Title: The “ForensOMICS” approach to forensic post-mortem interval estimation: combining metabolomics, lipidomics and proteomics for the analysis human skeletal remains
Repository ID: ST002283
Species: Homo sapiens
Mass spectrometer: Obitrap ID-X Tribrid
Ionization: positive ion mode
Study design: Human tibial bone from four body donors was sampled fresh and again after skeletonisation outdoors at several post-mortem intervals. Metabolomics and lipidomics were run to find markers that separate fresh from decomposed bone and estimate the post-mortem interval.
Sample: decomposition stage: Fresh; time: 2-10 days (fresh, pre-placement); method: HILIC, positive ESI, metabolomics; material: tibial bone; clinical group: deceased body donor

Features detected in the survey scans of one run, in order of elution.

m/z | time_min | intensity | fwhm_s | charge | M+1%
254.1126 | 5.24 | 1.1e5 | 8 | - | -
753.9706 | 5.24 | 9.2e4 | 10 | - | -
112.0501 | 5.24 | 6.9e4 | 7 | - | -
384.1984 | 5.25 | 1.4e5 | 6 | - | -
309.0949 | 5.25 | 6.9e4 | 6 | - | -
151.1435 | 5.26 | 5.6e4 | 5 | - | -
344.1920 | 5.27 | 6.7e4 | 7 | - | -
112.0865 | 5.27 | 6.1e4 | 6 | - | -
136.0501 | 5.28 | 8.2e4 | 6 | - | -
267.0577 | 5.28 | 7.0e4 | 6 | - | -
612.4245 | 5.28 | 6.0e4 | 5 | - | -
797.4955 | 5.29 | 1.2e5 | 5 | 1 | 47
139.0860 | 5.29 | 8.2e4 | 6 | - | -
127.0860 | 5.29 | 7.8e4 | 9 | - | -
366.1744 | 5.29 | 7.1e4 | 6 | - | -
842.0226 | 5.29 | 6.0e4 | 11 | - | -
555.8533 | 5.29 | 5.9e4 | 17 | - | -
688.4325 | 5.29 | 5.9e4 | 15 | - | -
393.2091 | 5.29 | 5.8e4 | 14 | - | -
924.1366 | 5.29 | 5.7e4 | 23 | - | -
343.9928 | 5.29 | 5.6e4 | 6 | - | -
214.1178 | 5.30 | 1.6e5 | 7 | - | -
226.0790 | 5.30 | 1.0e5 | 7 | - | -
390.1742 | 5.30 | 7.6e4 | 5 | - | -
184.1073 | 5.31 | 6.7e4 | 7 | - | -
289.0396 | 5.32 | 9.6e4 | 7 | - | -
197.0913 | 5.32 | 9.3e4 | 6 | - | -
419.1529 | 5.32 | 8.6e4 | 7 | - | -
572.9313 | 5.32 | 6.2e4 | 8 | - | -
397.1708 | 5.33 | 8.9e4 | 6 | - | -
236.0996 | 5.33 | 7.0e4 | 7 | - | -
171.0757 | 5.34 | 7.4e4 | 10 | - | -
286.1862 | 5.35 | 8.3e4 | 6 | - | -
182.1280 | 5.35 | 6.5e4 | 7 | - | -
110.0595 | 5.37 | 6.5e4 | 8 | - | -
583.0739 | 5.37 | 6.2e4 | 17 | - | -
337.1471 | 5.38 | 1.5e5 | 6 | - | -
298.1386 | 5.38 | 1.5e5 | 7 | - | -
247.1431 | 5.38 | 1.5e5 | 4 | - | -
173.4612 | 5.38 | 9.3e4 | 3 | - | -
315.1651 | 5.38 | 9.0e4 | 8 | - | -
721.5048 | 5.38 | 7.5e4 | 3 | - | -
323.1314 | 5.38 | 7.3e4 | 9 | - | -
865.5944 | 5.38 | 6.2e4 | 6 | - | -
651.1192 | 5.38 | 6.1e4 | 5 | - | -
863.5349 | 5.38 | 6.0e4 | 5 | - | -
252.0946 | 5.38 | 5.7e4 | 6 | - | -
201.1338 | 5.39 | 1.5e5 | 5 | - | -
121.0642 | 5.40 | 1.2e5 | 6 | - | -
822.0694 | 5.40 | 1.0e5 | 10 | - | -
128.0813 | 5.40 | 8.0e4 | 12 | - | -
226.1177 | 5.40 | 7.4e4 | 5 | - | -
567.6941 | 5.40 | 7.1e4 | 4 | - | -
427.2289 | 5.40 | 5.7e4 | 7 | - | -
844.0827 | 5.41 | 8.5e4 | 4 | - | -
820.0108 | 5.41 | 7.8e4 | 5 | - | -
597.7499 | 5.41 | 6.7e4 | 3 | - | -
305.1559 | 5.41 | 6.2e4 | 12 | - | -
198.0866 | 5.41 | 6.2e4 | 4 | - | -
732.4604 | 5.41 | 6.0e4 | 3 | - | -
105.1034 | 5.42 | 2.0e5 | 3 | - | -
104.1186 | 5.45 | 3.2e5 | 6 | - | -
268.1029 | 5.45 | 2.3e5 | 7 | - | -
173.4596 | 5.45 | 1.5e5 | 3 | - | -
243.1825 | 5.46 | 8.2e4 | 6 | - | -
548.7264 | 5.47 | 2.5e5 | 6 | - | -
104.1135 | 5.47 | 2.5e5 | 3 | 1 | 11
104.1212 | 5.47 | 1.9e5 | 2 | - | -
800.0581 | 5.47 | 1.9e5 | 4 | - | -
599.8795 | 5.47 | 1.5e5 | 5 | - | -
836.5863 | 5.47 | 1.4e5 | 10 | - | -
920.6847 | 5.47 | 1.2e5 | 33 | - | -
429.2446 | 5.47 | 8.8e4 | 6 | - | -
626.0610 | 5.47 | 7.8e4 | 3 | - | -
426.2339 | 5.50 | 3.2e5 | 4 | - | -
602.4411 | 5.50 | 2.8e5 | 3 | - | -
207.2059 | 5.50 | 2.7e5 | 5 | - | -
103.8061 | 5.50 | 2.1e5 | 3 | - | -
104.4082 | 5.50 | 2.0e5 | 4 | - | -
819.5087 | 5.50 | 1.9e5 | 5 | - | -
728.5862 | 5.50 | 1.8e5 | 4 | - | -
822.5702 | 5.50 | 1.6e5 | 3 | - | -
607.7622 | 5.50 | 1.4e5 | 4 | - | -
526.4298 | 5.50 | 1.4e5 | 11 | - | -
384.2948 | 5.50 | 1.4e5 | 2 | - | -
506.3911 | 5.50 | 1.4e5 | 8 | - | -
923.6361 | 5.50 | 1.3e5 | 9 | - | -
103.8081 | 5.51 | 2.1e5 | 4 | - | -
104.4062 | 5.51 | 2.1e5 | 4 | - | -
325.1495 | 5.51 | 1.5e5 | 4 | - | -
338.1423 | 5.51 | 8.5e4 | 9 | - | -
364.1583 | 5.52 | 3.4e5 | 5 | 1 | 14
814.0721 | 5.52 | 3.2e5 | 18 | 2 | 59
755.5287 | 5.52 | 3.1e5 | 40 | 2 | 85
835.5834 | 5.52 | 2.7e5 | 18 | 2 | 92
577.7423 | 5.52 | 2.3e5 | 4 | 3 | 111
304.2988 | 5.52 | 1.5e5 | 35 | - | -
483.3753 | 5.52 | 1.5e5 | 29 | - | -
772.6118 | 5.52 | 1.5e5 | 28 | 1 | 63
821.5685 | 5.52 | 1.5e5 | 7 | - | -
582.0360 | 5.52 | 1.4e5 | 3 | - | -
448.2157 | 5.52 | 1.4e5 | 9 | - | -
684.5598 | 5.52 | 1.3e5 | 28 | - | -
843.5810 | 5.52 | 1.3e5 | 10 | 2 | 75
482.4039 | 5.52 | 1.3e5 | 31 | - | -
593.0870 | 5.52 | 1.2e5 | 3 | - | -
607.0930 | 5.52 | 1.2e5 | 29 | - | -
705.0099 | 5.52 | 1.0e5 | 10 | - | -
993.7459 | 5.52 | 9.1e4 | 3 | - | -
866.0949 | 5.52 | 9.0e4 | 5 | - | -
597.0449 | 5.52 | 7.8e4 | 6 | - | -
611.3866 | 5.52 | 7.7e4 | 4 | - | -
612.5026 | 5.52 | 7.0e4 | 9 | - | -
324.1653 | 5.52 | 7.0e4 | 4 | - | -
316.1600 | 5.52 | 5.9e4 | 5 | - | -
907.5600 | 5.52 | 5.7e4 | 4 | - | -
601.9393 | 5.53 | 3.6e5 | 31 | - | -
645.9654 | 5.53 | 3.5e5 | 32 | 2 | 44
748.5344 | 5.53 | 3.0e5 | 31 | - | -
879.6089 | 5.53 | 2.7e5 | 4 | 2 | 64
592.4177 | 5.53 | 2.3e5 | 3 | - | -
563.0669 | 5.53 | 2.1e5 | 6 | 1 | 29
778.0441 | 5.53 | 2.0e5 | 4 | 2 | 52
904.6900 | 5.53 | 1.9e5 | 35 | 1 | 60
860.6639 | 5.53 | 1.9e5 | 28 | 1 | 49
857.5969 | 5.53 | 1.8e5 | 6 | 1 | 60
948.7161 | 5.53 | 1.8e5 | 22 | - | -
342.1763 | 5.53 | 1.8e5 | 7 | - | -
621.8928 | 5.53 | 1.8e5 | 6 | - | -
799.5549 | 5.53 | 1.6e5 | 28 | - | -
621.7687 | 5.53 | 1.5e5 | 6 | 3 | 84
513.8873 | 5.53 | 1.5e5 | 14 | - | -
964.7110 | 5.53 | 1.2e5 | 3 | 1 | 41
568.7330 | 5.53 | 1.2e5 | 13 | - | -
700.5554 | 5.53 | 1.1e5 | 6 | - | -
491.8745 | 5.53 | 1.1e5 | 17 | 2 | 43
901.6224 | 5.53 | 1.0e5 | 13 | 2 | 86
832.6328 | 5.53 | 1.0e5 | 32 | - | -
596.5077 | 5.53 | 1.0e5 | 24 | - | -
299.1339 | 5.53 | 9.6e4 | 7 | - | -
524.4507 | 5.53 | 9.1e4 | 4 | - | -
305.1561 | 5.53 | 8.9e4 | 4 | - | -
570.4558 | 5.53 | 8.6e4 | 11 | - | -
744.5816 | 5.53 | 8.5e4 | 5 | 1 | 45
597.7491 | 5.53 | 7.8e4 | 6 | - | -
924.1382 | 5.53 | 7.8e4 | 5 | - | -
612.7598 | 5.53 | 7.7e4 | 3 | 3 | 71
656.5290 | 5.53 | 7.4e4 | 2 | - | -
496.4197 | 5.53 | 7.3e4 | 5 | - | -
286.2226 | 5.53 | 7.1e4 | 9 | - | -
453.2087 | 5.53 | 6.8e4 | 5 | - | -
921.6871 | 5.53 | 6.4e4 | 5 | - | -
146.0805 | 5.55 | 1.2e5 | 5 | - | -
607.4274 | 5.57 | 1.5e5 | 3 | - | -
182.0528 | 5.57 | 7.8e4 | 6 | - | -
393.2089 | 5.57 | 7.4e4 | 4 | - | -
524.2811 | 5.57 | 6.6e4 | 8 | 1 | 52
782.3338 | 5.57 | 6.5e4 | 4 | - | -
908.0623 | 5.57 | 6.0e4 | 6 | - | -
734.0176 | 5.57 | 3.1e5 | 38 | 2 | 51
491.3728 | 5.57 | 2.5e5 | 10 | - | -
110.0708 | 5.57 | 2.3e5 | 5 | - | -
309.1158 | 5.57 | 2.2e5 | 7 | - | -
534.0507 | 5.57 | 1.8e5 | 10 | - | -
992.7422 | 5.57 | 1.6e5 | 23 | - | -
539.0478 | 5.57 | 1.6e5 | 5 | - | -
858.0978 | 5.57 | 1.6e5 | 28 | - | -
367.1971 | 5.57 | 1.6e5 | 9 | - | -
577.8659 | 5.57 | 1.4e5 | 2 | - | -
549.0605 | 5.57 | 1.3e5 | 8 | - | -
171.1233 | 5.57 | 1.2e5 | 4 | - | -
640.5338 | 5.57 | 1.2e5 | 27 | - | -
842.0223 | 5.57 | 1.1e5 | 2 | - | -
438.3778 | 5.57 | 1.1e5 | 27 | - | -
524.7070 | 5.57 | 1.1e5 | 4 | - | -
558.4153 | 5.57 | 1.1e5 | 17 | - | -
553.0181 | 5.57 | 1.1e5 | 2 | - | -
483.8768 | 5.57 | 1.0e5 | 2 | - | -
565.3590 | 5.57 | 1.0e5 | 6 | - | -
732.4584 | 5.57 | 1.0e5 | 3 | - | -
865.5939 | 5.57 | 9.4e4 | 7 | - | -
690.9950 | 5.57 | 8.7e4 | 4 | - | -
401.2610 | 5.57 | 8.7e4 | 7 | - | -
508.4555 | 5.57 | 8.2e4 | 14 | - | -
877.6622 | 5.57 | 8.0e4 | 9 | - | -
754.4732 | 5.57 | 7.9e4 | 3 | - | -
464.2982 | 5.57 | 7.5e4 | 4 | - | -
892.5394 | 5.57 | 7.1e4 | 4 | - | -
297.1545 | 5.57 | 6.9e4 | 6 | - | -
239.0629 | 5.57 | 6.8e4 | 9 | - | -
804.4871 | 5.57 | 6.4e4 | 6 | - | -
646.9679 | 5.57 | 6.2e4 | 5 | - | -
688.4830 | 5.57 | 6.1e4 | 4 | - | -
424.3625 | 5.57 | 5.8e4 | 41 | - | -
950.7227 | 5.57 | 5.6e4 | 4 | - | -
270.1074 | 5.58 | 1.2e5 | 7 | - | -
217.0810 | 5.58 | 8.8e4 | 7 | - | -
287.1338 | 5.60 | 6.8e4 | 6 | - | -
194.1168 | 5.61 | 1.9e5 | 10 | - | -
199.0706 | 5.61 | 8.6e4 | 9 | - | -
226.1177 | 5.61 | 7.8e4 | 7 | - | -
568.4764 | 5.61 | 7.4e4 | 29 | - | -
641.3599 | 5.61 | 6.8e4 | 8 | - | -
666.4673 | 5.61 | 6.6e4 | 21 | - | -
697.4381 | 5.61 | 6.3e4 | 9 | - | -
124.0752 | 5.61 | 6.2e4 | 5 | - | -
442.2287 | 5.61 | 5.7e4 | 13 | - | -
910.1213 | 5.61 | 5.7e4 | 17 | - | -
214.1178 | 5.64 | 1.6e5 | 6 | - | -
238.0790 | 5.65 | 1.4e5 | 9 | - | -
320.2069 | 5.65 | 7.3e4 | 6 | - | -
495.8128 | 5.69 | 1.6e5 | 3 | - | -
592.7521 | 5.69 | 1.5e5 | 44 | - | -
160.1074 | 5.69 | 8.7e4 | 9 | - | -
227.1494 | 5.69 | 8.2e4 | 6 | - | -
722.5075 | 5.69 | 6.4e4 | 27 | - | -
579.9261 | 5.71 | 3.0e5 | 29 | - | -
690.4927 | 5.71 | 2.5e5 | 6 | - | -
535.9002 | 5.71 | 2.5e5 | 18 | - | -
548.3916 | 5.71 | 2.1e5 | 18 | - | -
712.5061 | 5.71 | 1.8e5 | 20 | - | -
128.0813 | 5.71 | 1.7e5 | 6 | - | -
553.7230 | 5.71 | 1.6e5 | 3 | - | -
426.2453 | 5.71 | 1.3e5 | 8 | - | -
196.1437 | 5.71 | 1.3e5 | 6 | - | -
401.2613 | 5.71 | 1.1e5 | 4 | 2 | 26
498.2662 | 5.71 | 1.1e5 | 6 | - | -
316.1969 | 5.71 | 9.5e4 | 6 | - | -
793.0617 | 5.71 | 9.3e4 | 4 | - | -
626.0609 | 5.71 | 8.1e4 | 4 | - | -
512.4139 | 5.71 | 8.1e4 | 4 | - | -
394.1712 | 5.71 | 7.8e4 | 10 | - | -
569.0672 | 5.71 | 7.3e4 | 7 | - | -
844.5834 | 5.71 | 7.2e4 | 5 | - | -
665.7941 | 5.71 | 7.2e4 | 6 | - | -
945.6485 | 5.71 | 7.0e4 | 18 | 1 | 50
384.1873 | 5.71 | 6.7e4 | 9 | - | -
284.2060 | 5.71 | 6.1e4 | 15 | - | -
641.0709 | 5.71 | 5.6e4 | 6 | - | -
540.4452 | 5.71 | 5.6e4 | 18 | - | -
813.5704 | 5.72 | 3.2e5 | 30 | - | -
327.2002 | 5.72 | 1.5e5 | 30 | - | -
413.2499 | 5.72 | 1.3e5 | 7 | - | -
721.5045 | 5.72 | 1.2e5 | 22 | - | -
876.6584 | 5.72 | 1.1e5 | 30 | - | -
341.1811 | 5.72 | 8.7e4 | 9 | - | -
636.4440 | 5.72 | 7.7e4 | 15 | - | -
394.3517 | 5.72 | 6.3e4 | 41 | - | -
194.1281 | 5.73 | 3.3e5 | 7 | 1 | 17
390.1743 | 5.73 | 3.3e5 | 6 | 1 | 20
118.0857 | 5.73 | 1.7e5 | 25 | - | -
749.0359 | 5.73 | 1.3e5 | 15 | - | -
413.2136 | 5.73 | 1.2e5 | 10 | - | -
396.1869 | 5.73 | 1.1e5 | 8 | - | -
616.9576 | 5.73 | 9.4e4 | 19 | - | -
622.4390 | 5.73 | 8.8e4 | 14 | - | -
467.2999 | 5.73 | 8.8e4 | 18 | - | -
598.0835 | 5.73 | 8.5e4 | 5 | - | -
404.1896 | 5.73 | 8.3e4 | 8 | - | -
864.0357 | 5.73 | 6.3e4 | 18 | - | -
680.8035 | 5.73 | 6.2e4 | 5 | - | -
427.2652 | 5.73 | 5.9e4 | 5 | - | -
275.0741 | 5.75 | 1.3e5 | 6 | - | -
152.0579 | 5.75 | 6.7e4 | 6 | - | -
173.4602 | 5.77 | 1.8e5 | 4 | - | -
382.2080 | 5.77 | 1.2e5 | 9 | - | -
190.1179 | 5.78 | 1.4e5 | 6 | - | -
157.1078 | 5.79 | 2.3e5 | 8 | - | -
356.1919 | 5.79 | 8.2e4 | 9 | - | -
158.1169 | 5.79 | 6.9e4 | 5 | - | -
104.1096 | 5.79 | 6.1e4 | 6 | - | -
240.0949 | 5.79 | 6.0e4 | 5 | - | -
400.2182 | 5.80 | 6.7e4 | 14 | - | -
202.1794 | 5.85 | 2.8e5 | 6 | - | -
131.0810 | 5.85 | 9.1e4 | 7 | - | -
539.2806 | 5.85 | 6.8e4 | 24 | 1 | 39
143.1173 | 5.85 | 6.6e4 | 7 | - | -
266.1102 | 5.86 | 1.2e5 | 7 | - | -
444.1899 | 5.86 | 8.4e4 | 6 | - | -
152.0812 | 5.86 | 8.0e4 | 5 | - | -
526.2964 | 5.86 | 5.7e4 | 14 | - | -
173.4612 | 5.88 | 3.3e5 | 2 | - | -
539.3823 | 5.88 | 1.1e5 | 11 | - | -
580.4275 | 5.88 | 9.9e4 | 35 | - | -
115.0861 | 5.88 | 9.3e4 | 5 | - | -
636.7781 | 5.88 | 7.6e4 | 13 | - | -
514.3889 | 5.88 | 6.3e4 | 6 | - | -
159.1122 | 5.88 | 5.8e4 | 5 | - | -
169.0965 | 5.88 | 5.7e4 | 23 | - | -
469.3596 | 5.89 | 1.6e5 | 2 | - | -
568.3985 | 5.89 | 1.4e5 | 5 | - | -
371.2033 | 5.89 | 1.2e5 | 6 | - | -
538.3457 | 5.89 | 1.1e5 | 13 | - | -
524.3724 | 5.89 | 9.9e4 | 2 | - | -
255.1441 | 5.89 | 8.9e4 | 7 | - | -
552.4817 | 5.89 | 8.5e4 | 24 | - | -
228.1446 | 5.89 | 8.3e4 | 5 | - | -
880.6124 | 5.89 | 8.3e4 | 9 | - | -
351.1056 | 5.89 | 8.2e4 | 7 | - | -
776.4844 | 5.89 | 8.1e4 | 4 | - | -
357.1759 | 5.89 | 7.7e4 | 9 | - | -
431.2603 | 5.89 | 7.3e4 | 9 | - | -
651.4534 | 5.89 | 7.2e4 | 3 | - | -
887.6060 | 5.89 | 7.0e4 | 9 | - | -
419.3148 | 5.89 | 7.0e4 | 29 | - | -
735.0207 | 5.89 | 6.6e4 | 19 | - | -
627.1000 | 5.89 | 6.2e4 | 11 | - | -
713.0076 | 5.89 | 6.0e4 | 4 | - | -
583.4078 | 5.92 | 1.1e5 | 7 | - | -
187.1182 | 5.93 | 1.9e5 | 6 | - | -
369.1762 | 5.93 | 1.7e5 | 13 | - | -
358.2075 | 5.93 | 1.5e5 | 8 | - | -
120.0551 | 5.94 | 2.8e5 | 3 | - | -
166.0716 | 5.94 | 1.0e5 | 6 | - | -
198.1229 | 5.94 | 8.7e4 | 7 | - | -
563.7356 | 5.94 | 7.7e4 | 8 | - | -
408.1845 | 5.95 | 1.9e5 | 11 | 1 | 24
498.2657 | 5.95 | 9.0e4 | 9 | - | -
142.0968 | 5.96 | 8.0e4 | 5 | - | -
268.1281 | 5.96 | 7.4e4 | 9 | - | -
251.1843 | 5.96 | 6.9e4 | 13 | - | -
386.2028 | 5.98 | 1.4e5 | 11 | 1 | 28
364.1493 | 5.98 | 1.1e5 | 7 | - | -
202.1066 | 5.98 | 1.0e5 | 5 | - | -
307.1365 | 5.98 | 8.1e4 | 8 | - | -
194.1280 | 5.99 | 2.4e5 | 6 | - | -
231.1442 | 5.99 | 1.8e5 | 5 | - | -
176.1022 | 5.99 | 1.7e5 | 5 | - | -
201.1338 | 5.99 | 8.7e4 | 6 | - | -
285.1546 | 5.99 | 8.6e4 | 13 | - | -
156.1012 | 5.99 | 6.7e4 | 12 | - | -
102.1273 | 5.99 | 6.0e4 | 27 | - | -
481.2395 | 5.99 | 5.8e4 | 10 | - | -
292.1257 | 6.00 | 1.6e5 | 8 | - | -
439.2289 | 6.00 | 1.3e5 | 7 | 1 | 22
461.2108 | 6.00 | 1.0e5 | 6 | - | -
270.1437 | 6.01 | 2.1e5 | 10 | - | -
197.0912 | 6.01 | 8.2e4 | 8 | - | -
112.0864 | 6.03 | 2.9e5 | 5 | - | -
286.1387 | 6.05 | 1.4e5 | 9 | - | -
294.1048 | 6.05 | 9.9e4 | 8 | - | -
272.1230 | 6.06 | 1.7e5 | 16 | - | -
308.1205 | 6.06 | 6.3e4 | 7 | - | -
327.1651 | 6.06 | 6.2e4 | 11 | - | -
815.0746 | 6.06 | 6.1e4 | 4 | - | -
472.2504 | 6.09 | 7.1e4 | 8 | - | -
524.2812 | 6.09 | 7.0e4 | 10 | - | -
185.1390 | 6.13 | 6.8e4 | 5 | - | -
278.1101 | 6.14 | 3.0e5 | 11 | 1 | 14
228.1698 | 6.14 | 7.5e4 | 6 | - | -
252.0946 | 6.15 | 1.4e5 | 7 | - | -
239.1018 | 6.16 | 3.2e5 | 10 | 1 | 11
144.9816 | 6.16 | 2.5e5 | 25 | - | -
857.5965 | 6.16 | 1.8e5 | 4 | - | -
406.1690 | 6.16 | 1.6e5 | 6 | 1 | 19
426.2340 | 6.16 | 1.2e5 | 10 | - | -
131.0940 | 6.16 | 1.2e5 | 7 | - | -
211.1069 | 6.16 | 7.9e4 | 14 | - | -
230.1127 | 6.16 | 7.5e4 | 8 | - | -
196.0686 | 6.18 | 7.8e4 | 7 | - | -
130.1001 | 6.21 | 1.5e5 | 5 | - | -
149.1279 | 6.22 | 2.5e5 | 7 | - | -
301.1859 | 6.22 | 6.1e4 | 12 | - | -
187.1546 | 6.24 | 2.2e5 | 5 | - | -
271.1391 | 6.24 | 1.9e5 | 6 | - | -
293.1210 | 6.24 | 1.5e5 | 6 | - | -
198.1594 | 6.24 | 1.3e5 | 4 | - | -
727.0230 | 6.24 | 9.0e4 | 5 | - | -
176.1023 | 6.24 | 8.3e4 | 5 | - | -
511.8275 | 6.24 | 7.4e4 | 5 | - | -
486.2003 | 6.24 | 5.7e4 | 11 | - | -
254.1126 | 6.25 | 2.0e5 | 8 | - | -
178.0604 | 6.25 | 6.1e4 | 5 | - | -
258.1439 | 6.27 | 2.5e5 | 5 | - | -
261.0894 | 6.27 | 7.2e4 | 6 | - | -
184.1437 | 6.28 | 1.6e5 | 6 | - | -
131.1618 | 6.28 | 1.4e5 | 72 | - | -
213.1339 | 6.28 | 9.9e4 | 6 | - | -
622.3940 | 6.28 | 8.7e4 | 9 | - | -
272.2071 | 6.28 | 7.5e4 | 6 | - | -
533.8404 | 6.28 | 7.5e4 | 29 | - | -
416.2845 | 6.28 | 6.9e4 | 2 | - | -
115.0861 | 6.30 | 6.0e4 | 7 | - | -
165.1016 | 6.32 | 1.5e5 | 6 | - | -
777.5416 | 6.33 | 2.9e5 | 6 | - | -
687.9316 | 6.33 | 2.5e5 | 31 | - | -
243.1443 | 6.33 | 2.1e5 | 5 | - | -
493.9834 | 6.33 | 1.5e5 | 45 | - | -
592.7520 | 6.33 | 1.4e5 | 9 | - | -
511.3256 | 6.33 | 1.4e5 | 12 | 1 | 32
626.3955 | 6.33 | 1.3e5 | 2 | - | -
172.1326 | 6.33 | 1.1e5 | 7 | - | -
239.9802 | 6.33 | 1.1e5 | 3 | - | -
203.1383 | 6.33 | 9.9e4 | 6 | - | -
242.1126 | 6.33 | 9.1e4 | 9 | - | -
498.2661 | 6.33 | 7.6e4 | 6 | - | -
598.0838 | 6.33 | 7.5e4 | 3 | - | -
680.4750 | 6.33 | 7.1e4 | 3 | - | -
454.7858 | 6.33 | 6.0e4 | 17 | - | -
757.0323 | 6.33 | 5.6e4 | 4 | - | -
